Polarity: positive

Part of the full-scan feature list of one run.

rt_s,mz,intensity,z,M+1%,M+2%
478,638.243,3.1e2,1,56,16
478,531.296,1.9e2,-,-,-
478,568.315,1.3e2,-,-,-
487,158.966,1.9e2,-,-,-
545,418.226,2.8e2,1,31,-
546,105.071,3.4e2,1,9,-
546,267.126,1.6e2,-,-,-
546,486.100,1.2e2,-,-,-
546,387.175,2.1e3,-,-,-
546,404.210,5.6e2,-,-,-
546,790.395,2.8e2,1,51,-
546,466.226,2.5e2,-,-,-
546,795.339,2.4e2,-,-,-
546,121.067,1.9e2,1,11,-
547,388.184,6.3e2,1,19,-
547,409.164,5.7e2,1,28,-
547,790.383,2.5e2,1,58,-
547,432.239,1.8e2,-,-,-
602,415.217,1.6e2,-,-,-
603,446.255,1.3e2,-,-,-
603,111.020,2.0e2,-,-,-
604,415.211,1.6e2,-,-,-
615,337.243,1.5e2,-,-,-
617,699.361,5.4e2,1,38,-
617,353.272,5.3e2,1,24,-
617,730.294,2.4e2,1,62,-
617,497.314,2.3e2,-,-,-
617,367.155,1.4e2,2,36,-
617,695.411,1.3e2,-,-,-
617,659.375,2.1e2,-,-,-
624,476.281,3.9e2,-,-,-
624,477.278,1.2e2,-,-,-
627,518.324,1.6e3,1,27,-
633,699.362,4.3e2,1,42,-
633,353.271,4.0e2,-,-,-
633,730.293,2.1e2,-,-,-
633,694.411,2.7e2,-,-,-
638,476.282,3.4e2,-,-,-
641,518.326,8.6e2,-,-,-
641,694.405,2.0e2,-,-,-
646,158.965,1.1e2,-,-,-
656,277.217,3.5e2,-,-,-
670,478.295,8.8e2,1,27,-
673,520.339,2.3e3,1,28,-
677,479.298,2.1e2,-,-,-
678,527.240,1.7e2,-,-,-
678,333.245,6.1e2,1,26,-
678,537.308,3.0e2,-,-,-
679,505.262,1.7e2,-,-,-
679,522.355,1.4e2,-,-,-
684,334.249,1.5e2,-,-,-
685,478.296,8.7e2,1,28,-
685,353.269,1.7e2,-,-,-
689,520.341,1.7e3,1,31,-
689,522.302,3.3e2,-,-,-
693,579.290,2.5e2,-,-,-
693,479.302,2.1e2,-,-,-
694,353.274,3.7e2,1,27,-
696,538.309,1.2e2,-,-,-
700,333.246,1.3e2,-,-,-
700,333.250,1.4e2,-,-,-
701,537.307,3.9e2,-,-,-
701,335.263,3.4e2,1,24,6
702,487.251,2.2e2,-,-,-
704,279.240,1.2e2,-,-,-
714,337.282,1.6e2,-,-,-
720,379.309,1.5e2,-,-,-
720,337.277,1.3e2,-,-,-
721,445.322,1.9e2,-,-,-
721,396.341,1.3e2,1,26,-
721,401.292,3.8e2,-,-,-
721,357.266,3.5e2,-,-,-
723,396.336,1.4e2,-,-,-
724,440.366,2.1e2,-,-,-
724,313.241,1.8e2,-,-,-
725,484.388,1.8e2,-,-,-
726,454.304,3.8e2,1,27,-
727,335.277,3.3e2,-,-,-
729,496.342,1.1e3,-,-,-
731,497.346,3.0e2,-,-,-
732,454.303,3.5e2,-,-,-
733,522.358,3.5e2,-,-,-
751,522.362,2.7e2,-,-,-
808,337.280,2.2e2,1,29,-
810,337.277,2.4e2,-,-,-
812,139.993,1.1e2,-,-,-
835,139.993,1.1e2,-,-,-
840,139.992,1.2e2,-,-,-
847,465.266,1.8e2,-,-,-
849,279.235,1.9e2,-,-,-
850,279.238,2.1e2,-,-,-
855,531.405,2.2e2,-,-,-
855,734.464,1.4e2,-,-,-
856,447.259,2.0e2,-,-,-
859,465.268,2.4e2,-,-,-
860,311.261,6.9e2,1,24,-
860,539.199,1.9e2,-,-,-
862,505.258,4.6e2,1,27,-
865,447.256,2.1e2,-,-,-
877,256.269,1.2e2,-,-,-
